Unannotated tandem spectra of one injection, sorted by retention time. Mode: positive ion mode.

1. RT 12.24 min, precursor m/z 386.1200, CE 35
mz[209.0114]=12, mz[236.0292]=9, mz[253.0519]=66, mz[266.1422]=11, mz[271.0973]=8, mz[307.1902]=6, mz[342.1499]=100, mz[351.1284]=7, mz[368.1573]=7

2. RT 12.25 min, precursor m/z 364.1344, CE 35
mz[203.0262]=8, mz[230.9732]=100, mz[346.1140]=6

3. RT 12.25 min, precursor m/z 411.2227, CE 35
mz[129.0998]=12, mz[130.0970]=14, mz[147.0343]=58, mz[237.1319]=38, mz[264.9933]=37, mz[310.2628]=17, mz[358.3433]=9, mz[367.2575]=58, mz[375.2890]=9, mz[393.2935]=100

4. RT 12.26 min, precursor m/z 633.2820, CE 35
mz[368.1594]=6, mz[376.2651]=5, mz[496.3430]=27, mz[514.2714]=6, mz[580.3450]=4, mz[597.3436]=100, mz[598.3360]=9, mz[615.2565]=68

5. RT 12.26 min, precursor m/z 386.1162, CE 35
mz[209.0767]=8, mz[235.9918]=9, mz[253.1243]=62, mz[266.1554]=6, mz[271.0596]=10, mz[307.1594]=5, mz[342.1878]=100, mz[368.0942]=6

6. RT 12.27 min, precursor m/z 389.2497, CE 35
mz[158.0599]=8, mz[175.1570]=100, mz[215.0439]=15, mz[259.1775]=10, mz[310.2952]=51, mz[345.2714]=41, mz[354.1669]=30, mz[371.3203]=66, mz[372.3318]=55, mz[379.9719]=14

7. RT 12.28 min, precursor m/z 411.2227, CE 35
mz[129.0194]=13, mz[130.0849]=14, mz[147.0786]=71, mz[237.1730]=50, mz[265.1373]=40, mz[310.2701]=18, mz[358.3421]=13, mz[367.2927]=68, mz[375.2493]=12, mz[393.3454]=100

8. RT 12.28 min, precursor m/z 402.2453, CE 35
mz[270.1815]=9, mz[368.3128]=4, mz[385.2862]=100

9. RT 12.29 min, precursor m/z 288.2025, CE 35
mz[156.0958]=9, mz[157.0358]=9, mz[158.1203]=6, mz[175.1223]=48, mz[228.1968]=7, mz[229.2160]=15, mz[253.2225]=17, mz[254.3091]=4, mz[270.2233]=28, mz[271.1838]=100

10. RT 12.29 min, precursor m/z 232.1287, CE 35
mz[132.9389]=68, mz[214.1709]=11, mz[215.0701]=100

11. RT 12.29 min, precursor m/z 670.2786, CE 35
mz[572.4171]=100

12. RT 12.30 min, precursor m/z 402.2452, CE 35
mz[270.1727]=11, mz[385.2985]=100

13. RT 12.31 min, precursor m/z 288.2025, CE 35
mz[156.0326]=10, mz[157.1210]=9, mz[158.0217]=6, mz[175.0853]=43, mz[228.1656]=6, mz[229.1480]=15, mz[253.1768]=16, mz[270.2563]=28, mz[271.1967]=100

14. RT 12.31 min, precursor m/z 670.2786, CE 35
mz[572.4004]=100

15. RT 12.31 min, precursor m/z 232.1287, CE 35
mz[133.0063]=74, mz[203.7685]=4, mz[214.1655]=14, mz[215.0541]=100

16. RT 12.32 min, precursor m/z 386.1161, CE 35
mz[209.0523]=8, mz[236.0784]=6, mz[253.0983]=60, mz[271.2430]=5, mz[307.2564]=4, mz[324.1278]=4, mz[342.2134]=100, mz[368.3108]=7

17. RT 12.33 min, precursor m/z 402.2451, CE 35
mz[270.2360]=11, mz[368.3449]=4, mz[385.2473]=100

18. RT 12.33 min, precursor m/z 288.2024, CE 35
mz[156.0841]=10, mz[156.9961]=9, mz[158.0821]=5, mz[175.0523]=44, mz[228.1835]=7, mz[229.1635]=14, mz[253.2454]=14, mz[270.1946]=28, mz[271.2523]=100

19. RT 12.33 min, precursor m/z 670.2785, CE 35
mz[572.3792]=100

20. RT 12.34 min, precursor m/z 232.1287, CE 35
mz[132.9279]=75, mz[214.2427]=15, mz[215.0303]=100

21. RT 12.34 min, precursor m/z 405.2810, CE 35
mz[288.2611]=100, mz[387.2522]=4

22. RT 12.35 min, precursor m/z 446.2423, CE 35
mz[209.1362]=4, mz[226.1847]=27, mz[244.1508]=100, mz[309.3430]=5, mz[331.3239]=7, mz[428.2693]=13, mz[429.3859]=6

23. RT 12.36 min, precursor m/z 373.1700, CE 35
mz[128.9623]=44, mz[129.9781]=51, mz[147.0207]=100, mz[175.0399]=77, mz[226.1565]=32, mz[319.2648]=34, mz[337.2314]=26, mz[338.2621]=40, mz[355.2111]=96, mz[356.3398]=89

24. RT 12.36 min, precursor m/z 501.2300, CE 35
mz[351.1535]=4, mz[369.2146]=10, mz[387.3494]=8, mz[466.3794]=9, mz[484.2730]=100

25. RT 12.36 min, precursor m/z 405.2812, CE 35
mz[288.2483]=100

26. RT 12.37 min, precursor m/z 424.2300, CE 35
mz[292.1876]=7, mz[309.2300]=13, mz[382.3685]=6, mz[390.3302]=9, mz[406.3333]=20, mz[407.2691]=100

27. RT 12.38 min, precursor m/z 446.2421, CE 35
mz[226.1341]=21, mz[244.2245]=100, mz[309.3073]=5, mz[331.1976]=5, mz[428.2959]=9

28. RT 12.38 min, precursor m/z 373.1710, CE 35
mz[129.0390]=40, mz[130.0500]=43, mz[147.0291]=98, mz[175.1093]=33, mz[226.0832]=32, mz[319.1868]=23, mz[328.1349]=25, mz[337.2770]=27, mz[355.3093]=100, mz[356.2558]=56

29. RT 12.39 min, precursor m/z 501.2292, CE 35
mz[261.2962]=4, mz[351.2457]=5, mz[369.1632]=13, mz[387.3024]=10, mz[466.3426]=6, mz[483.3185]=10, mz[484.3102]=100

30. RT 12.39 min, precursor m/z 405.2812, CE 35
mz[288.2491]=100, mz[387.2990]=5

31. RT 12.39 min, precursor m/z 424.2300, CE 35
mz[292.1549]=11, mz[309.2545]=15, mz[382.3759]=4, mz[390.2928]=11, mz[406.4002]=26, mz[407.3297]=100

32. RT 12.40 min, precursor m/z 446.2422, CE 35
mz[129.0361]=4, mz[226.1268]=28, mz[244.2273]=100, mz[315.3047]=5, mz[428.2650]=8

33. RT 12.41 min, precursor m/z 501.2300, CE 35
mz[369.1281]=11, mz[387.2505]=8, mz[466.3648]=6, mz[483.2587]=11, mz[484.2525]=100

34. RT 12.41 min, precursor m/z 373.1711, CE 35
mz[129.0110]=32, mz[130.0787]=46, mz[146.9957]=58, mz[174.9542]=24, mz[226.1423]=28, mz[328.2881]=28, mz[337.3231]=18, mz[338.3367]=22, mz[355.2251]=100, mz[356.4102]=44

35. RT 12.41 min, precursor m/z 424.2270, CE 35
mz[292.1851]=9, mz[309.3302]=12, mz[382.3446]=5, mz[390.3028]=9, mz[406.2792]=24, mz[407.3441]=100

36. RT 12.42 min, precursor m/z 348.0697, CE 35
mz[118.9332]=5, mz[135.9437]=100, mz[330.1487]=11

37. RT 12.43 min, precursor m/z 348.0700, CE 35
mz[118.9703]=6, mz[135.9470]=100, mz[330.0661]=22

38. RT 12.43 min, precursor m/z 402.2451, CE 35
mz[270.2373]=12, mz[271.2917]=6, mz[368.3194]=6, mz[385.2922]=100, mz[386.2952]=68

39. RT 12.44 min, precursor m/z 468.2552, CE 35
mz[218.1005]=5, mz[234.2230]=11, mz[243.1591]=8, mz[251.1510]=59, mz[322.2329]=45, mz[340.2238]=100, mz[355.3266]=7, mz[433.2126]=10, mz[450.3061]=18

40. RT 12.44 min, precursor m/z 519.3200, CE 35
mz[402.3364]=100

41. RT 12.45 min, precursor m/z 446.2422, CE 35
mz[226.1803]=26, mz[227.1721]=5, mz[244.1369]=100, mz[245.2675]=13, mz[315.1805]=5, mz[428.3427]=5, mz[429.3068]=5

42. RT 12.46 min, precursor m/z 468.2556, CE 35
mz[218.1243]=6, mz[234.1675]=9, mz[243.1032]=8, mz[251.2397]=59, mz[322.2400]=43, mz[340.2754]=100, mz[355.3363]=8, mz[433.2586]=7, mz[450.3410]=18, mz[451.3058]=7

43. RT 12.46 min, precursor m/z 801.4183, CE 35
mz[355.1873]=18, mz[557.7532]=22, mz[586.3890]=37, mz[603.4714]=20, mz[654.5056]=53, mz[655.5870]=29, mz[672.5203]=68, mz[766.6596]=20, mz[783.4099]=98, mz[784.5436]=100

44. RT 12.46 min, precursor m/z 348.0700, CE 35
mz[118.9808]=4, mz[135.9643]=100, mz[147.9280]=7, mz[312.1322]=10, mz[330.1344]=64

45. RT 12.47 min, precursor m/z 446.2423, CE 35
mz[226.1264]=25, mz[227.1261]=4, mz[244.1651]=100, mz[245.2073]=13, mz[315.2157]=5, mz[429.3153]=4

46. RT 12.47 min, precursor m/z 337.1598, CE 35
mz[116.0348]=23, mz[204.0720]=10, mz[222.0064]=100, mz[287.9028]=13, mz[319.3242]=6, mz[320.2874]=5, mz[328.1917]=12

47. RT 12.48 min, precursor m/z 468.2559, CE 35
mz[218.1454]=5, mz[234.1655]=12, mz[243.0909]=11, mz[251.2188]=67, mz[322.2596]=49, mz[340.1884]=100, mz[355.1925]=8, mz[433.3698]=8, mz[450.3428]=25, mz[451.3474]=5

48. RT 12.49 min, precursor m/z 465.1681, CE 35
mz[244.1358]=100, mz[429.1749]=9, mz[447.1739]=13

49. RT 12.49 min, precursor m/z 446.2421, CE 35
mz[226.1180]=30, mz[227.2082]=6, mz[244.1694]=100, mz[245.2093]=17, mz[315.3363]=5, mz[428.4051]=4, mz[429.2619]=5

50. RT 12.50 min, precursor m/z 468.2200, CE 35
mz[218.1862]=4, mz[234.2671]=11, mz[243.0496]=7, mz[251.2044]=60, mz[322.3076]=46, mz[340.1843]=100, mz[355.2214]=5, mz[433.3065]=6, mz[450.2882]=23, mz[451.2820]=5

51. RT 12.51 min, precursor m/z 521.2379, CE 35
mz[222.2105]=4, mz[240.1417]=20, mz[258.1738]=8, mz[264.1101]=8, mz[354.2934]=5, mz[372.3209]=13, mz[403.4049]=6, mz[486.3376]=18, mz[503.2899]=100, mz[504.3268]=7

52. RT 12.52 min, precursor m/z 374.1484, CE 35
mz[225.1310]=21, mz[237.1245]=5, mz[308.2653]=5, mz[338.2565]=6, mz[356.1602]=100

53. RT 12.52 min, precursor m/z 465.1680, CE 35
mz[244.1481]=100, mz[263.0746]=4, mz[411.1591]=6, mz[429.2912]=8, mz[447.3709]=10

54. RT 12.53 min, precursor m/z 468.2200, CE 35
mz[218.2019]=6, mz[234.1375]=8, mz[243.0035]=6, mz[251.2269]=58, mz[322.2048]=50, mz[340.1999]=100, mz[355.2714]=8, mz[433.3878]=5, mz[450.3654]=29, mz[451.4080]=5

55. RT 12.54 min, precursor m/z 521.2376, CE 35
mz[240.1106]=19, mz[258.0924]=5, mz[264.0959]=6, mz[372.2607]=11, mz[485.3002]=4, mz[486.3295]=20, mz[503.3137]=100, mz[504.2851]=7

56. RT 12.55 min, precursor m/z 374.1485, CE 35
mz[225.1439]=23, mz[237.0627]=4, mz[308.1824]=4, mz[338.2685]=4, mz[356.1995]=100

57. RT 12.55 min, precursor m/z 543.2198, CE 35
mz[283.2718]=6, mz[394.3386]=8, mz[395.3665]=8, mz[412.2841]=49, mz[414.2269]=100, mz[525.2933]=40, mz[526.3721]=22

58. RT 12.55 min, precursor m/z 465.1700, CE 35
mz[244.0826]=100, mz[411.2486]=7, mz[429.1717]=13, mz[447.2337]=17

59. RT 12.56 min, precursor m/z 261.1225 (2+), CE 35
mz[252.1289]=100

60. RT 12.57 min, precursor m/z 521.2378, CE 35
mz[240.1299]=21, mz[258.1526]=6, mz[264.1555]=6, mz[372.3528]=12, mz[485.4550]=6, mz[486.3640]=21, mz[503.2920]=100, mz[504.3047]=8

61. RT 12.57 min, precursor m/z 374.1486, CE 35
mz[225.1370]=23, mz[237.0707]=5, mz[308.2418]=5, mz[338.1638]=7, mz[356.1711]=100

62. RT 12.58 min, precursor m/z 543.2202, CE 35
mz[283.2697]=5, mz[394.2336]=11, mz[395.2645]=9, mz[412.3062]=58, mz[414.2413]=100, mz[525.3266]=43, mz[526.3428]=19

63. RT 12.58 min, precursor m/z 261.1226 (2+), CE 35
mz[252.0783]=100

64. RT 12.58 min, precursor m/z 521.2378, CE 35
mz[240.0993]=22, mz[241.1485]=5, mz[258.1422]=8, mz[264.0494]=7, mz[372.3588]=13, mz[373.3531]=4, mz[486.2992]=20, mz[487.3735]=9, mz[503.3012]=100, mz[504.4013]=46

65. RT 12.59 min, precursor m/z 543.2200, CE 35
mz[280.2187]=6, mz[283.2516]=7, mz[394.2679]=12, mz[395.3265]=11, mz[412.2798]=76, mz[414.3203]=100, mz[525.3315]=37, mz[526.2386]=28

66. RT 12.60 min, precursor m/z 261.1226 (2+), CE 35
mz[252.0789]=100

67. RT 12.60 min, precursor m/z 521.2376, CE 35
mz[240.1393]=21, mz[258.1157]=8, mz[264.1325]=9, mz[372.2996]=12, mz[485.5424]=4, mz[486.3547]=18, mz[487.3592]=6, mz[503.3135]=100, mz[504.3316]=39

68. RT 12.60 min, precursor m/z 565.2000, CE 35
mz[286.1823]=23, mz[291.1022]=7, mz[315.2234]=8, mz[319.2482]=17, mz[398.2778]=8, mz[416.2722]=78, mz[434.3025]=18, mz[436.3079]=100, mz[547.2974]=86, mz[548.3217]=47

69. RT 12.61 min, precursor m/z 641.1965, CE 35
mz[543.4008]=100

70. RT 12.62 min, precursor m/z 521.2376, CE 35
mz[240.1381]=20, mz[258.2222]=7, mz[264.1737]=6, mz[372.2532]=11, mz[485.4267]=4, mz[486.3162]=18, mz[487.2886]=6, mz[503.3354]=100, mz[504.2861]=34

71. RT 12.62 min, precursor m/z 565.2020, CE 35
mz[286.1649]=15, mz[291.1729]=8, mz[319.1705]=9, mz[416.2780]=70, mz[434.2139]=22, mz[436.2850]=100, mz[529.4404]=6, mz[546.7791]=17, mz[547.3841]=62, mz[548.2753]=48

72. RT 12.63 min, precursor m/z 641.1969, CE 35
mz[543.3197]=100

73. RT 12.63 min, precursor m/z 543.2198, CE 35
mz[283.1679]=6, mz[394.2737]=10, mz[395.3118]=9, mz[412.2498]=52, mz[413.4310]=17, mz[414.3214]=100, mz[415.2845]=32, mz[525.3442]=41, mz[526.2967]=37, mz[527.3677]=8

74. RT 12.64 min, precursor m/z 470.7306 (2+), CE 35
mz[292.2324]=21, mz[396.4507]=44, mz[405.2769]=22, mz[453.3600]=35, mz[462.2431]=100, mz[462.9422]=23, mz[631.3849]=25, mz[632.3524]=38, mz[649.4255]=46, mz[809.3690]=20

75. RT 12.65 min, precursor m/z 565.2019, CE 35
mz[286.2485]=19, mz[291.0488]=5, mz[319.2505]=11, mz[398.3306]=6, mz[416.2556]=63, mz[434.2598]=19, mz[436.2387]=100, mz[546.1835]=9, mz[547.2886]=67, mz[548.2653]=47

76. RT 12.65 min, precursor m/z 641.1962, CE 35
mz[543.3288]=100, mz[605.1010]=7, mz[623.1279]=5

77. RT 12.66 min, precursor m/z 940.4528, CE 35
mz[531.3971]=23, mz[549.3458]=24, mz[631.4479]=22, mz[632.3927]=23, mz[649.3282]=24, mz[677.4023]=87, mz[773.5340]=100, mz[791.5345]=31, mz[922.5556]=55, mz[923.4966]=78

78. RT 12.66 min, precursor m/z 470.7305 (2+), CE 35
mz[292.1797]=20, mz[396.4612]=58, mz[405.2638]=29, mz[453.5049]=31, mz[462.1924]=100, mz[462.9952]=23, mz[631.4728]=24, mz[632.3710]=41, mz[649.3798]=54, mz[677.4612]=25

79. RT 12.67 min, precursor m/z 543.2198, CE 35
mz[394.2992]=6, mz[395.2613]=7, mz[412.2804]=51, mz[413.4495]=16, mz[414.3130]=100, mz[415.3564]=20, mz[525.3291]=32, mz[526.2917]=29, mz[527.3843]=6

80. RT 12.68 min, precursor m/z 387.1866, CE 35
mz[129.1469]=24, mz[130.0793]=43, mz[147.0255]=100, mz[241.0340]=12, mz[258.2246]=12, mz[306.2235]=8, mz[324.2200]=9, mz[351.1075]=13, mz[369.2407]=38, mz[370.2288]=62

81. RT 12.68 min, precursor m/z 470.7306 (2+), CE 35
mz[396.2844]=21, mz[405.2243]=34, mz[453.2881]=15, mz[462.3131]=100, mz[521.4865]=15, mz[631.5140]=14, mz[632.4916]=34, mz[649.3958]=22, mz[677.4291]=12, mz[809.6920]=12

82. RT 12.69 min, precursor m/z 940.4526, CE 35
mz[420.3568]=18, mz[531.4391]=20, mz[549.2615]=17, mz[632.4852]=19, mz[677.0318]=20, mz[677.6352]=80, mz[773.5121]=74, mz[791.5431]=20, mz[922.4985]=38, mz[923.5086]=100

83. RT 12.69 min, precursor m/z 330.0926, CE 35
mz[109.9588]=11, mz[155.9764]=86, mz[284.1609]=31, mz[312.1276]=100

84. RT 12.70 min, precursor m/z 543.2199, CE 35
mz[394.3585]=8, mz[395.2894]=8, mz[412.2550]=43, mz[413.3198]=9, mz[414.3079]=100, mz[415.2988]=26, mz[446.2750]=4, mz[525.3729]=33, mz[526.3462]=27, mz[527.3459]=5

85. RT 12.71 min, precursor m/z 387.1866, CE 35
mz[129.1015]=27, mz[130.0024]=42, mz[147.0298]=100, mz[241.1011]=10, mz[258.1982]=8, mz[286.2745]=10, mz[324.4007]=15, mz[325.2998]=9, mz[369.2617]=40, mz[370.2114]=52

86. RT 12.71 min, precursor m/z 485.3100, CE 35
mz[226.1223]=18, mz[242.1591]=5, mz[244.1423]=100, mz[365.3121]=7, mz[382.9258]=15, mz[387.1614]=10, mz[391.9409]=10, mz[411.9791]=5, mz[450.4481]=9, mz[467.2983]=7

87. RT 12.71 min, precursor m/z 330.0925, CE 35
mz[110.0321]=11, mz[155.9938]=87, mz[284.1982]=34, mz[294.0909]=5, mz[312.1597]=100, mz[320.3967]=72, mz[321.3979]=12

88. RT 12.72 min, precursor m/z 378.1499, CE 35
mz[203.1163]=10, mz[231.1065]=100, mz[360.1103]=11

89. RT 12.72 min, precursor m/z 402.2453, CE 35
mz[270.2670]=11, mz[385.2592]=100

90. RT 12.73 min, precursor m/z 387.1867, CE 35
mz[128.9872]=34, mz[130.0382]=44, mz[147.0820]=100, mz[240.1782]=10, mz[241.1681]=8, mz[324.0677]=17, mz[325.1890]=15, mz[351.1772]=11, mz[369.2775]=37, mz[370.2961]=62

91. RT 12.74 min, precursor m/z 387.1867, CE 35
mz[129.0220]=32, mz[129.9743]=55, mz[147.0069]=100, mz[241.0637]=13, mz[286.2680]=11, mz[324.2366]=15, mz[325.2964]=16, mz[369.2360]=36, mz[370.2149]=65, mz[371.3513]=20

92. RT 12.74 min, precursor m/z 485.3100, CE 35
mz[226.1369]=13, mz[242.2337]=5, mz[244.1599]=100, mz[365.2204]=5, mz[382.9065]=7, mz[387.1913]=8, mz[391.9678]=6, mz[450.3572]=6, mz[476.2819]=4

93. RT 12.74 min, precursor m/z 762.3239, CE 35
mz[487.3582]=10, mz[496.2825]=25, mz[505.2763]=9, mz[514.3551]=9, mz[579.3109]=14, mz[597.3457]=95, mz[615.3517]=26, mz[726.3716]=100, mz[727.4400]=9, mz[744.3657]=83

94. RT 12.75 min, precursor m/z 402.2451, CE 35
mz[270.2299]=14, mz[368.3660]=5, mz[385.2785]=100

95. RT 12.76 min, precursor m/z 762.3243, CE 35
mz[496.2322]=20, mz[505.2327]=11, mz[514.2551]=11, mz[579.3155]=11, mz[597.3521]=83, mz[615.2874]=20, mz[708.3326]=8, mz[726.3636]=100, mz[727.2974]=9, mz[744.3046]=63

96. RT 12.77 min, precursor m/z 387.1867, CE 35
mz[128.9872]=31, mz[130.0087]=48, mz[146.9856]=100, mz[241.0838]=15, mz[286.1694]=10, mz[324.3593]=11, mz[325.2543]=16, mz[369.2551]=40, mz[370.2440]=60, mz[371.3386]=16

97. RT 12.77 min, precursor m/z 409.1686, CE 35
mz[150.9964]=30, mz[263.0586]=17, mz[281.1139]=100, mz[391.1514]=36

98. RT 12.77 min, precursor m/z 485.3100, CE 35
mz[226.0874]=17, mz[242.1297]=5, mz[244.2404]=100, mz[365.2512]=6, mz[382.9716]=5, mz[387.2254]=6, mz[450.3617]=9, mz[467.3313]=5, mz[468.4676]=5, mz[476.0879]=5

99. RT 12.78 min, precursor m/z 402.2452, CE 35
mz[270.3058]=12, mz[385.3287]=100

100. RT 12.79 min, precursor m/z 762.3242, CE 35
mz[496.2688]=23, mz[505.3356]=10, mz[579.3214]=9, mz[597.3560]=84, mz[615.3351]=19, mz[708.3339]=9, mz[709.4099]=9, mz[726.4164]=100, mz[727.4564]=9, mz[744.3130]=66

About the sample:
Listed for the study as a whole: food metagenome, blank sample
MS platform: LTQ-FT (Thermo Fisher Scientific)
This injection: food: Cheeses (processed); organism: food metagenome
Project: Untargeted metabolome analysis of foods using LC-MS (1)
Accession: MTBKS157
